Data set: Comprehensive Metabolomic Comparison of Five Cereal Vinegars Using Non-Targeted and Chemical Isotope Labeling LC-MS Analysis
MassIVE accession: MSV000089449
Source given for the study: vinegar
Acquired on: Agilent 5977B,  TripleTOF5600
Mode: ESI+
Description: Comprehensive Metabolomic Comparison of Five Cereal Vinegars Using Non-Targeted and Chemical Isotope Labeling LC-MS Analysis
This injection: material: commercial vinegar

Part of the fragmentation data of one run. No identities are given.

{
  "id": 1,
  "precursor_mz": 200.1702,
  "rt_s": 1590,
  "mass": [55.938, 56.943, 69.071, 71.929, 72.936, 89.935, 108.080, 122.946, 154.069],
  "rel_int": [571, 41, 181, 231, 1000, 155, 170, 484, 271]
}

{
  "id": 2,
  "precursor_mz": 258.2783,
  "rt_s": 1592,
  "mass": [56.060, 56.968, 57.069, 72.084, 72.938, 84.958, 90.900, 110.979, 153.873, 156.073, 160.912, 216.118, 240.264, 258.280],
  "rel_int": [68, 23, 23, 155, 78, 140, 58, 128, 151, 152, 154, 45, 188, 1000]
}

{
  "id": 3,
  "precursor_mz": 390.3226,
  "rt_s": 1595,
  "mass": [73.049, 159.113, 223.056, 250.967, 252.964, 252.972, 267.015, 267.997, 268.999, 277.216, 283.040, 295.222, 357.073, 373.109],
  "rel_int": [271, 107, 95, 202, 225, 105, 269, 162, 955, 71, 277, 146, 1000, 82]
}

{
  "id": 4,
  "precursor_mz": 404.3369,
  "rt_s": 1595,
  "mass": [217.042, 261.026, 261.044],
  "rel_int": [137, 451, 1000]
}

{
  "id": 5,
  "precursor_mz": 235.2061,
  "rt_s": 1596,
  "mass": [134.898, 144.973, 148.917, 163.089, 163.898, 179.104],
  "rel_int": [651, 225, 912, 954, 718, 1000]
}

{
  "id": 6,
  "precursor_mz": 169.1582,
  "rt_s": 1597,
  "mass": [56.966, 56.970, 57.037, 65.043, 69.033, 70.067, 72.936, 76.932, 91.054, 92.899, 95.085, 98.059, 115.052, 127.004],
  "rel_int": [298, 96, 192, 103, 529, 373, 326, 223, 182, 61, 248, 189, 952, 1000]
}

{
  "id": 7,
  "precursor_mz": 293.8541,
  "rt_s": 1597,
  "mass": [87.045, 91.059, 92.057, 161.096, 162.836, 172.861, 248.189, 252.943, 257.973],
  "rel_int": [275, 580, 471, 125, 194, 1000, 958, 468, 158]
}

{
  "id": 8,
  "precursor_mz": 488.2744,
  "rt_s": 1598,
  "mass": [70.067, 263.134, 323.205, 488.270],
  "rel_int": [290, 1000, 90, 37]
}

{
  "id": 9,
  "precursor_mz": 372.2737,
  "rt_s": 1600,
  "mass": [73.049, 74.051, 178.961, 223.931, 248.994, 249.989, 250.970, 251.971, 266.027, 267.003, 267.997, 282.052, 286.009, 356.070],
  "rel_int": [250, 123, 104, 130, 102, 246, 254, 337, 133, 388, 1000, 182, 110, 235]
}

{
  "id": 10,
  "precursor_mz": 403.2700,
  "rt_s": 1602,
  "mass": [81.070, 95.089, 129.020, 204.047, 273.182, 279.226, 296.046, 357.081, 385.069],
  "rel_int": [128, 91, 35, 178, 206, 1000, 107, 59, 746]
}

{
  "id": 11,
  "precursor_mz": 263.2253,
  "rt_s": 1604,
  "mass": [55.940, 56.966, 77.038, 84.963, 93.068, 97.971, 105.032, 127.889, 140.051, 149.967, 165.076, 167.061, 167.910, 185.078],
  "rel_int": [110, 42, 48, 110, 53, 55, 38, 62, 545, 23, 47, 1000, 72, 100]
}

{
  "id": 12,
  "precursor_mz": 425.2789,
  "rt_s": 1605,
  "mass": [109.102, 149.022, 232.097, 337.213, 337.239, 365.193, 425.284],
  "rel_int": [20, 39, 15, 23, 59, 12, 1000]
}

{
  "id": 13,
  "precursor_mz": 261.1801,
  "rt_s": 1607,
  "mass": [55.021, 56.971, 72.047, 84.955, 84.963, 100.969, 103.052, 127.884, 128.107, 142.122, 149.021, 160.982, 201.888, 261.178],
  "rel_int": [78, 159, 329, 130, 243, 106, 143, 438, 159, 126, 172, 89, 1000, 284]
}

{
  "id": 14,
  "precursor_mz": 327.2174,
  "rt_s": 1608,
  "mass": [55.057, 56.968, 77.041, 80.974, 98.986, 133.025, 152.057, 153.076, 162.845, 168.054, 174.993, 215.028, 233.027, 251.049],
  "rel_int": [38, 26, 127, 214, 1000, 39, 284, 42, 65, 44, 90, 275, 156, 162]
}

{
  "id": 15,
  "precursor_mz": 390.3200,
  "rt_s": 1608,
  "mass": [73.048, 191.000, 207.035, 250.990, 251.970, 252.949, 266.996, 267.991, 268.996, 283.046, 295.236, 357.062, 373.102, 373.111],
  "rel_int": [273, 91, 261, 183, 122, 236, 521, 209, 730, 129, 113, 1000, 159, 96]
}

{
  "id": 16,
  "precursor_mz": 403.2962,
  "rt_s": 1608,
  "mass": [128.066, 139.004, 151.082, 203.115, 295.090, 296.072, 385.082, 403.292],
  "rel_int": [169, 176, 61, 142, 521, 398, 1000, 100]
}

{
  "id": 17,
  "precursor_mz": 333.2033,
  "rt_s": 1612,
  "mass": [77.044, 79.056, 98.987, 217.049, 230.116, 230.966, 232.833, 232.868, 247.915, 250.837, 280.233, 285.120, 291.894, 333.204],
  "rel_int": [35, 18, 88, 58, 45, 15, 30, 45, 31, 63, 224, 33, 68, 1000]
}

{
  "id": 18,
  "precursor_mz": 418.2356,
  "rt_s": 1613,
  "mass": [175.014, 231.084, 275.069, 275.085, 277.205, 331.130, 355.247, 387.187, 387.221],
  "rel_int": [644, 191, 26, 78, 78, 1000, 59, 587, 93]
}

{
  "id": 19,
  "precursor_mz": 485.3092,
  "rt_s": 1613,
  "mass": [111.076, 225.075, 323.252, 335.191, 413.287, 485.310],
  "rel_int": [35, 202, 242, 185, 205, 1000]
}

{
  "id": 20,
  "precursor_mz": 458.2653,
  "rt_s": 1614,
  "mass": [72.082, 294.096, 458.262],
  "rel_int": [1000, 36, 317]
}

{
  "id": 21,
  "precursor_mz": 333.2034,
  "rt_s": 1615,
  "mass": [98.982, 98.994, 333.200],
  "rel_int": [545, 136, 1000]
}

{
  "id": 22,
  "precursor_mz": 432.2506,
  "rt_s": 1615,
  "mass": [71.050, 83.051, 101.059, 119.083, 175.014, 227.047, 231.074, 275.064, 275.083, 331.131, 387.153, 387.194, 432.257],
  "rel_int": [15, 19, 14, 24, 381, 29, 36, 66, 16, 1000, 18, 708, 46]
}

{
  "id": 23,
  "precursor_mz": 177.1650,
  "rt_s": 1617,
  "mass": [55.937, 57.938, 59.932, 60.991, 71.932, 72.939, 84.964, 89.939, 94.897, 112.988, 117.928, 117.937, 133.078, 135.919],
  "rel_int": [854, 200, 219, 309, 273, 1000, 474, 429, 386, 180, 184, 829, 196, 527]
}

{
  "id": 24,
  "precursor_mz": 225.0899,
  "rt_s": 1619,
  "mass": [73.050, 77.038, 105.039, 120.991, 121.003, 162.951, 164.962, 165.066, 166.974, 167.055, 192.995, 208.035, 209.028],
  "rel_int": [198, 188, 34, 36, 145, 253, 64, 64, 171, 85, 890, 143, 1000]
}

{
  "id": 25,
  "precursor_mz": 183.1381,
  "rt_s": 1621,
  "mass": [52.949, 55.936, 56.945, 67.932, 72.937, 77.037, 80.974, 97.967, 98.984, 100.932, 115.053, 140.048, 168.064],
  "rel_int": [33, 714, 1000, 94, 488, 521, 185, 271, 546, 138, 392, 270, 89]
}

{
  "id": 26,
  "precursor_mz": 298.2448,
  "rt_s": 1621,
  "mass": [57.036, 73.050, 84.965, 180.000, 190.993, 192.008, 207.030, 208.035, 249.990, 266.023, 281.052, 282.050],
  "rel_int": [34, 39, 125, 61, 63, 42, 195, 65, 546, 369, 51, 1000]
}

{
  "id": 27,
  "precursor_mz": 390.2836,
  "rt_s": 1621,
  "mass": [73.048, 75.049, 109.098, 155.109, 195.131, 207.042, 250.978, 252.967, 266.984, 267.996, 268.005, 268.994, 269.010, 357.069],
  "rel_int": [167, 117, 121, 444, 369, 175, 183, 285, 142, 142, 142, 530, 143, 1000]
}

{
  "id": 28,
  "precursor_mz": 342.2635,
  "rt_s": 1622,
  "mass": [91.055, 93.069, 95.088, 127.005, 152.066, 165.062, 184.078, 214.921, 230.050, 248.060, 251.192, 255.127, 279.201, 301.122],
  "rel_int": [212, 171, 216, 1000, 219, 228, 181, 260, 202, 349, 211, 850, 593, 231]
}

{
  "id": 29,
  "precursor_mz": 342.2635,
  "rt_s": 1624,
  "mass": [127.001, 127.010, 181.062, 230.043, 279.177, 301.121],
  "rel_int": [271, 54, 65, 291, 321, 1000]
}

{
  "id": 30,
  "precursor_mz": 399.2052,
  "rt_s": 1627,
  "mass": [110.978, 195.065, 221.082, 223.100, 317.175, 335.186, 353.196],
  "rel_int": [34, 11, 24, 649, 15, 382, 1000]
}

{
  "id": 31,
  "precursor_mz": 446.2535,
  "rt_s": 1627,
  "mass": [69.033, 107.081, 119.085, 135.083, 148.065, 415.231],
  "rel_int": [33, 83, 1000, 325, 146, 244]
}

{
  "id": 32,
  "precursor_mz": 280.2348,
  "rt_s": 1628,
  "mass": [55.052, 57.072, 65.043, 81.072, 106.073, 121.031, 122.031, 129.074, 149.022, 150.027, 174.054, 201.056, 202.050, 280.234],
  "rel_int": [56, 39, 46, 55, 39, 109, 63, 43, 566, 1000, 62, 107, 121, 63]
}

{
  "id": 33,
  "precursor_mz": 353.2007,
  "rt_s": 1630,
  "mass": [169.057, 195.072, 223.102, 317.177, 335.194, 353.199],
  "rel_int": [69, 99, 1000, 47, 340, 748]
}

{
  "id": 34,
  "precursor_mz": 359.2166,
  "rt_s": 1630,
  "mass": [129.068, 207.081, 239.098, 253.125, 321.181, 323.166, 323.197, 341.195, 341.222, 342.095],
  "rel_int": [57, 218, 625, 80, 589, 182, 1000, 747, 93, 468]
}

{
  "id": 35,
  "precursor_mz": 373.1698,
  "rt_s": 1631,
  "mass": [73.050, 75.044, 207.020, 251.971, 252.963, 266.996, 267.010, 267.984, 268.004, 268.993, 270.974, 281.046, 283.052, 357.068],
  "rel_int": [238, 71, 98, 86, 561, 301, 122, 134, 67, 1000, 67, 68, 172, 373]
}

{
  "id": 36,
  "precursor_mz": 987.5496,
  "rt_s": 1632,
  "mass": [191.142, 191.153, 218.150, 694.334, 694.372, 694.415, 696.362, 696.394, 696.423, 786.433],
  "rel_int": [47, 20, 22, 39, 148, 77, 26, 239, 45, 1000]
}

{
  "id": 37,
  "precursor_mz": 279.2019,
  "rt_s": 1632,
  "mass": [57.073, 65.041, 77.039, 93.034, 121.027, 149.023, 171.037, 173.051, 201.046],
  "rel_int": [16, 46, 16, 46, 111, 1000, 13, 13, 143]
}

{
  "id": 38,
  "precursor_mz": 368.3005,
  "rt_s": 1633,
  "mass": [57.071, 67.053, 89.060, 101.063, 112.964, 113.970, 173.136, 199.153, 220.050, 228.046, 238.067, 244.964, 279.087, 308.856],
  "rel_int": [83, 60, 371, 231, 116, 117, 96, 51, 216, 55, 1000, 114, 122, 192]
}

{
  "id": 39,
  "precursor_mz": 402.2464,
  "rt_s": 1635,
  "mass": [143.083, 171.092, 172.106, 172.861, 189.102, 200.100, 215.163, 242.144, 242.154, 243.155, 256.175, 257.162, 257.178, 271.146],
  "rel_int": [103, 81, 167, 63, 104, 78, 126, 118, 284, 1000, 77, 66, 199, 79]
}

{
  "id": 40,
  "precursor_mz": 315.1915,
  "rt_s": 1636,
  "mass": [81.073, 84.965, 95.085, 149.118, 158.884, 279.228, 279.238],
  "rel_int": [715, 354, 762, 156, 1000, 663, 214]
}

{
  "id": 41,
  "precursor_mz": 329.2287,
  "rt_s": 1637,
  "mass": [80.975, 98.984, 174.994, 217.101, 229.102, 329.232],
  "rel_int": [125, 1000, 96, 31, 16, 343]
}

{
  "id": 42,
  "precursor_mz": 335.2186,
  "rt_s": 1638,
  "mass": [74.931, 149.024],
  "rel_int": [284, 1000]
}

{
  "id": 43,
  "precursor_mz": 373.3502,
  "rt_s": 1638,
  "mass": [73.050, 75.044, 192.979, 206.988, 207.028, 224.937, 248.990, 250.989, 252.971, 267.992, 268.998, 270.966, 283.049, 357.063],
  "rel_int": [244, 94, 108, 89, 112, 138, 147, 185, 480, 229, 1000, 192, 506, 558]
}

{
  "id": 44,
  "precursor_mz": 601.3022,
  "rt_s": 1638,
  "mass": [211.087, 381.104, 381.133],
  "rel_int": [160, 287, 1000]
}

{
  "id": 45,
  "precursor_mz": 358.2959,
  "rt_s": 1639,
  "mass": [71.085, 84.963, 91.057, 115.042, 116.045, 133.098, 152.063, 163.106, 169.096, 173.990, 174.993, 228.091, 242.117, 341.095],
  "rel_int": [62, 34, 122, 177, 39, 21, 303, 47, 71, 73, 24, 111, 86, 1000]
}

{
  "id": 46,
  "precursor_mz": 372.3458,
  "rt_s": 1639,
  "mass": [73.048, 74.049, 179.959, 248.991, 250.966, 251.966, 265.019, 266.014, 266.999, 267.998, 282.051, 286.008, 355.098, 356.075],
  "rel_int": [358, 102, 93, 116, 250, 487, 129, 101, 542, 1000, 332, 88, 98, 585]
}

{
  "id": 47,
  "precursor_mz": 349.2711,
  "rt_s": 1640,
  "mass": [91.051, 349.275],
  "rel_int": [52, 1000]
}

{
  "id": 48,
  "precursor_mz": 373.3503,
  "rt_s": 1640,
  "mass": [73.047, 75.047, 250.972, 251.970, 252.963, 266.997, 267.019, 267.996, 268.010, 268.991, 269.006, 283.043, 357.054, 357.072],
  "rel_int": [763, 247, 625, 302, 733, 816, 355, 200, 223, 1000, 357, 274, 411, 591]
}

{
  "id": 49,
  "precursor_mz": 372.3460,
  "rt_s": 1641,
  "mass": [73.050, 74.048, 179.972, 192.000, 222.940, 248.983, 249.985, 250.969, 251.968, 265.024, 266.996, 268.000, 282.049, 356.070],
  "rel_int": [250, 126, 127, 87, 188, 91, 133, 183, 564, 68, 403, 1000, 194, 574]
}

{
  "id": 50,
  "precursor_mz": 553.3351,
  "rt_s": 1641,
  "mass": [139.074, 187.052, 259.107, 275.112, 333.152, 553.335],
  "rel_int": [8, 44, 21, 22, 330, 1000]
}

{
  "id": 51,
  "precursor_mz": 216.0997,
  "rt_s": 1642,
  "mass": [55.057, 55.940, 57.071, 70.064, 71.048, 84.079, 92.905, 126.093, 133.933, 198.113],
  "rel_int": [60, 91, 92, 204, 154, 112, 39, 319, 282, 1000]
}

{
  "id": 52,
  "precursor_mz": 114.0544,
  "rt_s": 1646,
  "mass": [54.035, 55.937, 56.940, 56.967, 67.056, 68.056, 71.929, 72.938, 73.044, 73.050, 77.037, 79.057, 80.047, 95.090],
  "rel_int": [32, 410, 35, 30, 30, 36, 71, 1000, 118, 61, 62, 33, 72, 48]
}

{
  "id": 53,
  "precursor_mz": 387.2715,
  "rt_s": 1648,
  "mass": [59.047, 277.208, 342.097, 387.266],
  "rel_int": [64, 104, 38, 1000]
}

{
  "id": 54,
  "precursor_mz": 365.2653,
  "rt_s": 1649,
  "mass": [365.177, 365.229, 365.257, 365.276],
  "rel_int": [110, 55, 604, 1000]
}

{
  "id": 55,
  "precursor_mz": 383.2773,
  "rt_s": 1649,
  "mass": [119.084, 301.212],
  "rel_int": [1000, 636]
}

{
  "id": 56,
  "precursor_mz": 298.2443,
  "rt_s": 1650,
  "mass": [73.051, 82.078, 190.998, 192.002, 203.001, 205.005, 206.027, 207.027, 208.034, 248.984, 249.989, 265.013, 266.022, 282.049],
  "rel_int": [41, 49, 80, 208, 66, 50, 50, 100, 137, 55, 511, 204, 642, 1000]
}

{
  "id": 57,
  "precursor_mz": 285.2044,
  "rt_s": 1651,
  "mass": [55.059, 55.935, 57.071, 71.087, 74.934, 81.036, 95.087, 133.090, 133.106, 187.875],
  "rel_int": [161, 81, 246, 274, 188, 98, 328, 375, 1000, 297]
}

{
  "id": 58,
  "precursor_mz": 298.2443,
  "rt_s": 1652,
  "mass": [73.047, 177.985, 191.003, 192.004, 202.998, 204.000, 207.030, 208.032, 249.988, 262.238, 266.020, 266.041, 267.989, 282.050],
  "rel_int": [93, 101, 90, 180, 62, 155, 195, 265, 856, 70, 353, 132, 71, 1000]
}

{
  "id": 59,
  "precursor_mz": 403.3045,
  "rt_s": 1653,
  "mass": [57.077, 111.007, 138.994, 151.050, 231.080, 239.025, 243.214, 257.054, 261.225, 266.089, 279.223, 294.031, 368.061, 385.078],
  "rel_int": [53, 37, 249, 173, 160, 163, 219, 338, 341, 229, 529, 60, 202, 1000]
}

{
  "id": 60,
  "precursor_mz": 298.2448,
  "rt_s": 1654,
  "mass": [73.049, 163.970, 174.859, 191.004, 192.006, 206.005, 208.030, 248.985, 249.988, 265.994, 266.021, 279.873, 280.225, 282.052],
  "rel_int": [74, 72, 111, 77, 175, 113, 304, 201, 720, 106, 375, 94, 211, 1000]
}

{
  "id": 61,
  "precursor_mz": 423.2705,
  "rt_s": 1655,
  "mass": [166.088, 217.055, 363.124, 423.271],
  "rel_int": [51, 43, 37, 1000]
}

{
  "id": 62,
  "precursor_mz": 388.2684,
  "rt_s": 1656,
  "mass": [73.048, 111.042, 129.055, 149.047, 248.988, 250.966, 265.017, 266.998, 268.976, 281.052, 285.004, 355.069, 371.109, 388.268],
  "rel_int": [258, 33, 125, 39, 90, 344, 77, 1000, 57, 233, 37, 917, 85, 34]
}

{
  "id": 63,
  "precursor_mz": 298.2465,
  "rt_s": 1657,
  "mass": [73.048, 81.067, 93.077, 192.005, 192.973, 207.033, 208.040, 248.991, 249.989, 262.222, 266.021, 280.135, 280.221, 282.051],
  "rel_int": [86, 105, 123, 468, 152, 183, 104, 196, 841, 201, 962, 95, 257, 1000]
}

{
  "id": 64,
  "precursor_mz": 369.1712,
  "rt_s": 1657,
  "mass": [55.935, 69.077, 71.085, 125.003, 151.024, 211.045, 227.044, 238.997, 239.037, 255.067, 257.051, 258.057, 351.158, 351.176],
  "rel_int": [122, 90, 137, 91, 167, 158, 163, 608, 880, 195, 1000, 131, 330, 152]
}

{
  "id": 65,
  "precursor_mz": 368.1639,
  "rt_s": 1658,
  "mass": [55.935, 72.940, 182.035, 183.005, 227.032, 239.052, 257.053],
  "rel_int": [67, 38, 120, 121, 201, 482, 1000]
}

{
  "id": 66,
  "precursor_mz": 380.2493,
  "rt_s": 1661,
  "mass": [68.995, 102.121, 102.130, 118.986, 149.018, 193.124, 201.048, 251.034, 279.106, 298.154, 334.853, 380.248],
  "rel_int": [66, 40, 116, 115, 16, 73, 19, 42, 44, 68, 24, 1000]
}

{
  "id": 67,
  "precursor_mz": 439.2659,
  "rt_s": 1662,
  "mass": [239.119, 361.215, 379.219, 439.272],
  "rel_int": [50, 82, 147, 1000]
}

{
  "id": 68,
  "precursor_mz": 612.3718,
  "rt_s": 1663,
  "mass": [221.082, 223.081, 266.999, 268.003, 268.996, 281.051, 283.050, 355.068, 356.068, 357.066, 401.977, 491.050, 595.349, 612.373],
  "rel_int": [238, 118, 423, 179, 280, 273, 234, 578, 420, 1000, 120, 136, 343, 400]
}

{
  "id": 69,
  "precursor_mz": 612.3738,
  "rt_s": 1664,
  "mass": [221.083, 225.043, 250.980, 266.995, 268.999, 281.053, 282.047, 283.044, 355.065, 356.077, 357.068, 386.943, 402.992, 595.368],
  "rel_int": [306, 102, 108, 446, 254, 327, 276, 339, 199, 462, 1000, 305, 137, 253]
}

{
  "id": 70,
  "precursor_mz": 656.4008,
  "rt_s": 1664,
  "mass": [89.061, 105.068, 121.063, 131.091, 133.088, 133.096, 177.107, 207.110, 251.148, 639.341, 639.385],
  "rel_int": [53, 86, 24, 32, 64, 48, 19, 60, 44, 344, 1000]
}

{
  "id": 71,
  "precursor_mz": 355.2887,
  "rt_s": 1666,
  "mass": [57.074, 59.050, 59.058, 60.058, 73.048, 87.044, 103.075, 104.075, 152.057, 152.065, 165.064, 178.081, 178.961, 267.001],
  "rel_int": [164, 129, 104, 254, 286, 202, 838, 338, 192, 104, 390, 108, 109, 1000]
}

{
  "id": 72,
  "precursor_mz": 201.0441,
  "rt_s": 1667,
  "mass": [55.937, 56.945, 72.081, 72.936, 96.935, 97.968, 100.925, 100.933, 100.968, 113.966, 128.059, 128.947, 141.954, 185.067],
  "rel_int": [742, 1000, 77, 278, 119, 638, 94, 266, 368, 179, 103, 103, 263, 165]
}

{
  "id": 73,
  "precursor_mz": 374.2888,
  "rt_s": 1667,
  "mass": [73.048, 74.051, 75.053, 87.046, 98.984, 147.069, 185.151, 253.966, 268.004, 268.993, 269.997, 270.009, 283.059, 358.065],
  "rel_int": [322, 203, 76, 136, 145, 319, 159, 279, 270, 823, 1000, 146, 147, 991]
}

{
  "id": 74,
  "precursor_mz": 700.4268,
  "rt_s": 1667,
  "mass": [121.060, 133.084, 149.093, 269.161, 281.058, 371.106, 683.378, 683.425],
  "rel_int": [251, 439, 186, 1000, 128, 294, 598, 598]
}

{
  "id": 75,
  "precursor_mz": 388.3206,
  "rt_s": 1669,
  "mass": [73.049, 101.061, 129.048, 133.012, 133.083, 207.026, 222.933, 248.989, 250.968, 265.017, 266.999, 268.974, 281.058, 355.070],
  "rel_int": [174, 68, 62, 52, 63, 117, 135, 100, 309, 221, 1000, 59, 68, 815]
}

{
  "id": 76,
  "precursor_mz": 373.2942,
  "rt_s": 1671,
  "mass": [73.049, 180.961, 224.940, 250.984, 252.958, 266.994, 267.001, 267.008, 267.991, 268.994, 270.978, 283.045, 357.045, 357.069],
  "rel_int": [433, 191, 187, 366, 734, 116, 145, 145, 146, 1000, 117, 120, 118, 353]
}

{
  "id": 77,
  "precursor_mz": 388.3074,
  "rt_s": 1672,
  "mass": [73.049, 101.056, 111.044, 129.054, 207.038, 222.934, 248.983, 250.970, 265.028, 266.998, 268.982, 281.053, 355.073, 371.109],
  "rel_int": [261, 47, 76, 109, 55, 62, 103, 407, 114, 1000, 63, 213, 815, 171]
}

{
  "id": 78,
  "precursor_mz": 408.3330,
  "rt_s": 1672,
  "mass": [67.057, 81.072, 124.986, 147.995, 149.025, 175.143, 207.037, 267.081, 267.090, 349.167, 355.251, 355.282, 367.167],
  "rel_int": [28, 331, 77, 125, 130, 45, 148, 56, 168, 512, 65, 1000, 590]
}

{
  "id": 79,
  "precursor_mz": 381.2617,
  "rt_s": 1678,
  "mass": [102.127, 140.915, 339.794],
  "rel_int": [137, 483, 1000]
}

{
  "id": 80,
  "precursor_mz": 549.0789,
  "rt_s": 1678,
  "mass": [57.070, 88.021, 116.055, 377.972, 493.033, 549.078],
  "rel_int": [18, 30, 77, 31, 221, 1000]
}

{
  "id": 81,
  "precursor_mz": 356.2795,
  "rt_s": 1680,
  "mass": [81.076, 133.067, 161.099, 197.111, 249.186, 250.973, 251.967, 259.866, 265.061, 266.999, 268.008],
  "rel_int": [48, 61, 405, 75, 168, 168, 632, 171, 173, 347, 1000]
}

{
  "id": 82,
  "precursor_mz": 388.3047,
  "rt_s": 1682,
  "mass": [73.048, 111.045, 129.054, 133.014, 178.964, 207.035, 248.989, 250.967, 265.019, 266.997, 281.051, 285.008, 355.070, 371.102],
  "rel_int": [293, 34, 107, 34, 47, 47, 108, 365, 99, 1000, 215, 33, 991, 124]
}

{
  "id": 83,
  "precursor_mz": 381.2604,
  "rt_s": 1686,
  "mass": [180.954],
  "rel_int": [1000]
}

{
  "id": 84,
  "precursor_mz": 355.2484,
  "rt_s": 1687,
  "mass": [73.047, 91.054, 152.057, 165.072, 166.076, 168.867, 178.966, 200.864, 222.941, 229.041, 241.118, 250.975, 267.003, 268.970],
  "rel_int": [294, 82, 185, 386, 180, 140, 115, 213, 128, 97, 133, 340, 1000, 106]
}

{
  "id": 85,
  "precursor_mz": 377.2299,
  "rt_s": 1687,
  "mass": [84.960, 248.880, 317.807, 377.227],
  "rel_int": [18, 120, 136, 1000]
}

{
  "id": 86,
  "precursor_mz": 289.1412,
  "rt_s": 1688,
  "mass": [84.959, 126.948, 127.883, 127.888, 143.884, 157.896, 162.896, 169.108, 171.139, 201.077, 201.883, 202.891, 219.900, 289.138],
  "rel_int": [85, 83, 42, 65, 111, 116, 71, 72, 24, 105, 311, 26, 85, 1000]
}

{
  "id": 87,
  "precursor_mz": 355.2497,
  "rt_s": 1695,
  "mass": [65.041, 69.074, 73.049, 95.089, 112.989, 133.100, 139.114, 152.060, 165.070, 181.064, 203.142, 241.094, 250.968, 267.003],
  "rel_int": [85, 117, 337, 69, 112, 81, 166, 134, 513, 95, 50, 328, 1000, 894]
}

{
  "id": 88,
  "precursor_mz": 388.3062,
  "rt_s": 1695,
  "mass": [73.049, 101.061, 129.056, 178.965, 222.940, 248.993, 250.967, 252.949, 265.024, 267.000, 281.053, 353.952, 355.067, 371.101],
  "rel_int": [225, 53, 142, 68, 39, 145, 366, 52, 169, 1000, 176, 46, 974, 66]
}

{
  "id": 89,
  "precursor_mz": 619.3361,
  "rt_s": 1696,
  "mass": [58.067, 124.076, 134.095, 142.092, 187.097, 215.098, 248.174, 258.146, 312.152, 362.190, 373.179, 445.241, 463.245, 619.328],
  "rel_int": [15, 15, 126, 56, 27, 15, 32, 1000, 89, 318, 65, 189, 58, 339]
}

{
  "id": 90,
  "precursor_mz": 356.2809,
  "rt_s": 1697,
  "mass": [73.050, 74.048, 161.095, 267.996, 338.278],
  "rel_int": [174, 29, 172, 1000, 317]
}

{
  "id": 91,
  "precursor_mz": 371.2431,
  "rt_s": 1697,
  "mass": [73.049, 129.055, 133.014, 178.965, 205.014, 207.031, 222.936, 248.987, 250.966, 265.016, 266.998, 281.052, 285.009, 355.067],
  "rel_int": [395, 79, 79, 84, 56, 86, 128, 242, 607, 203, 1000, 205, 71, 413]
}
